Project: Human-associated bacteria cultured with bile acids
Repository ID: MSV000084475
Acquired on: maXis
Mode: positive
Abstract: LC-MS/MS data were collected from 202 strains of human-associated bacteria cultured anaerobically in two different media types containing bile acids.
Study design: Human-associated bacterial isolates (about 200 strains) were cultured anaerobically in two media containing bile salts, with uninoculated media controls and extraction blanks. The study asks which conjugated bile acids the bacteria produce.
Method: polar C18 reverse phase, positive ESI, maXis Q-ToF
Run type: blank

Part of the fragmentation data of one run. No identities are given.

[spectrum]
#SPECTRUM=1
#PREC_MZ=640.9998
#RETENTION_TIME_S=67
#Product m/z	Intensity
622.021	22
615.791	22
603.025	28
602.025	100
581.998	21
578.424	25
518.963	23
490.413	29
475.812	24
461.074	20
416.759	24
386.788	27
282.059	27
254.916	22

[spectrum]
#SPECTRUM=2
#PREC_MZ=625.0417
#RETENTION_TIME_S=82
#Product m/z	Intensity
623.032	17
622.029	100
558.018	5
540.006	14
477.989	6
475.995	4
455.989	3
415.971	2
413.979	2
393.971	4
331.955	2

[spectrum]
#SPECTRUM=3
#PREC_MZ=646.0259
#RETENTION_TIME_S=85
#Product m/z	Intensity
644.016	100
637.642	8
622.027	15
617.018	9
612.203	12
582.001	8
532.806	10
449.380	9
440.070	7
395.817	7
349.892	8
329.178	13
256.897	8
248.916	6

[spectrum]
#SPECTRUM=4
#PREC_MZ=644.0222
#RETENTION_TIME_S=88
#Product m/z	Intensity
622.011	53
617.972	35
602.025	100
562.010	37
549.400	35
538.014	35
529.805	40
495.325	41
420.881	31
349.962	30
198.055	39
152.058	61
144.983	45
111.080	31

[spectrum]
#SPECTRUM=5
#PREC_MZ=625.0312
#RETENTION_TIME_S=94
#Product m/z	Intensity
623.033	17
622.029	100
558.016	5
541.008	2
540.007	16
477.990	7
475.995	4
455.986	3
415.973	3
413.977	2
393.972	3

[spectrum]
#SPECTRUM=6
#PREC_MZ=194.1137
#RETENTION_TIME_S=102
#Product m/z	Intensity
188.923	15
183.917	10
180.912	9
176.932	9
169.127	9
151.058	9
136.049	26
135.077	10
135.044	100
129.951	9
126.079	9
107.048	17
102.976	10
94.067	11

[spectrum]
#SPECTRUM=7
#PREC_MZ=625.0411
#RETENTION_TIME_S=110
#Product m/z	Intensity
623.031	17
622.029	100
558.016	5
540.005	11
477.988	4
475.997	3
455.986	2
393.972	2

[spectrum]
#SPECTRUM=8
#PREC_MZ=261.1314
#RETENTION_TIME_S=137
#Product m/z	Intensity
261.131	100
238.989	6
197.076	6
182.933	6
163.030	8
135.945	8
120.079	7
115.013	7
113.033	8
111.096	8
97.991	7
84.081	34
83.057	6
79.055	8

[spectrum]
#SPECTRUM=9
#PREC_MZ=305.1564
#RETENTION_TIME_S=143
#Product m/z	Intensity
305.157	100
260.129	10
243.916	12
240.088	10
239.116	11
216.884	12
206.047	11
134.095	12
128.898	11
118.064	13
110.070	16
93.046	10
84.081	21
84.045	10

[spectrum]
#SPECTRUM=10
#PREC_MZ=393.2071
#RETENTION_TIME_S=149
#Product m/z	Intensity
393.208	100
329.160	5
318.850	5
308.009	6
294.153	5
282.145	5
273.339	6
242.923	5
234.926	5
192.922	6
183.026	4
181.116	5
139.099	8
129.103	7

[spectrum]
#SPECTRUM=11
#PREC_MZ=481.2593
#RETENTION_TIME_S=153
#Product m/z	Intensity
481.263	100
472.836	11
456.386	8
427.500	15
426.995	8
410.062	9
380.816	8
355.958	9
243.916	10
231.959	9
221.126	8
217.095	8
199.069	9
195.072	9

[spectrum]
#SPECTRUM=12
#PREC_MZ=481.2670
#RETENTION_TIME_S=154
#Product m/z	Intensity
481.261	100
441.098	8
424.217	10
381.057	10
357.105	7
345.131	9
294.931	10
260.010	7
247.007	11
246.126	10
164.061	8
115.963	8
111.075	8
84.046	15
